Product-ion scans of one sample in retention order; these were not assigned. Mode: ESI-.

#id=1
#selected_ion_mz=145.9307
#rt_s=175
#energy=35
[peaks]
- 61.988 ... 1000
- 69.025 ... 483
- 74.086 ... 400
- 114.959 ... 447
- 142.980 ... 474
$$$$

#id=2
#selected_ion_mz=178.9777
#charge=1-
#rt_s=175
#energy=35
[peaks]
- 60.010 ... 99
- 81.023 ... 117
- 90.998 ... 1000
- 134.988 ... 853
- 144.841 ... 122
- 150.817 ... 98
- 164.063 ... 100
- 178.978 ... 120
$$$$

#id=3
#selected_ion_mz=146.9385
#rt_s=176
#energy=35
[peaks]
- 61.988 ... 1000
$$$$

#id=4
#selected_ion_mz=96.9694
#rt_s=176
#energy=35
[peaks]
- 78.959 ... 920
- 79.957 ... 1000
- 82.963 ... 58
- 87.891 ... 41
$$$$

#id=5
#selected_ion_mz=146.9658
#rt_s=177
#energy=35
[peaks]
- 61.988 ... 1000
$$$$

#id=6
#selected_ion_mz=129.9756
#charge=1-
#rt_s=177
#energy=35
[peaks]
- 61.988 ... 1000
- 73.882 ... 20
- 96.916 ... 24
- 120.928 ... 20
$$$$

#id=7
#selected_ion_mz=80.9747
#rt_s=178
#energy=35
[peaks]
- 50.561 ... 975
- 56.268 ... 1000
- 70.154 ... 896
$$$$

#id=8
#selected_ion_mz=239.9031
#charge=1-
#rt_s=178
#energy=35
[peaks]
- 51.954 ... 793
- 60.063 ... 793
- 68.916 ... 751
- 80.030 ... 739
- 108.856 ... 884
- 201.150 ... 1000
- 235.072 ... 787
$$$$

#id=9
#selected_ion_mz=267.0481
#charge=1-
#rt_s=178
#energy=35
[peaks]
- 53.067 ... 84
- 90.001 ... 272
- 143.168 ... 91
- 200.957 ... 78
- 220.844 ... 116
- 221.842 ... 1000
$$$$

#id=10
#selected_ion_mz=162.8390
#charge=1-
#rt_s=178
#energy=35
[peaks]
- 54.087 ... 289
- 81.419 ... 261
- 94.520 ... 260
- 99.276 ... 294
- 100.707 ... 276
- 118.992 ... 1000
- 123.215 ... 341
- 125.284 ... 260
- 126.617 ... 275
- 142.955 ... 288
- 144.201 ... 269
- 162.839 ... 789
$$$$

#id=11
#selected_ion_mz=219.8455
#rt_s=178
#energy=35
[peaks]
- 96.928 ... 544
- 129.867 ... 1000
- 149.990 ... 541
- 150.004 ... 646
- 150.017 ... 500
- 218.187 ... 462
$$$$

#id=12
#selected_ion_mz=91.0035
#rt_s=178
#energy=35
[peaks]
- 54.692 ... 1000
- 63.086 ... 877
- 69.154 ... 915
- 73.690 ... 871
- 75.011 ... 918
- 80.891 ... 896
$$$$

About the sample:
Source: Vibrio cholerae
MS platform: Thermo Fusion Orbitrap
Sample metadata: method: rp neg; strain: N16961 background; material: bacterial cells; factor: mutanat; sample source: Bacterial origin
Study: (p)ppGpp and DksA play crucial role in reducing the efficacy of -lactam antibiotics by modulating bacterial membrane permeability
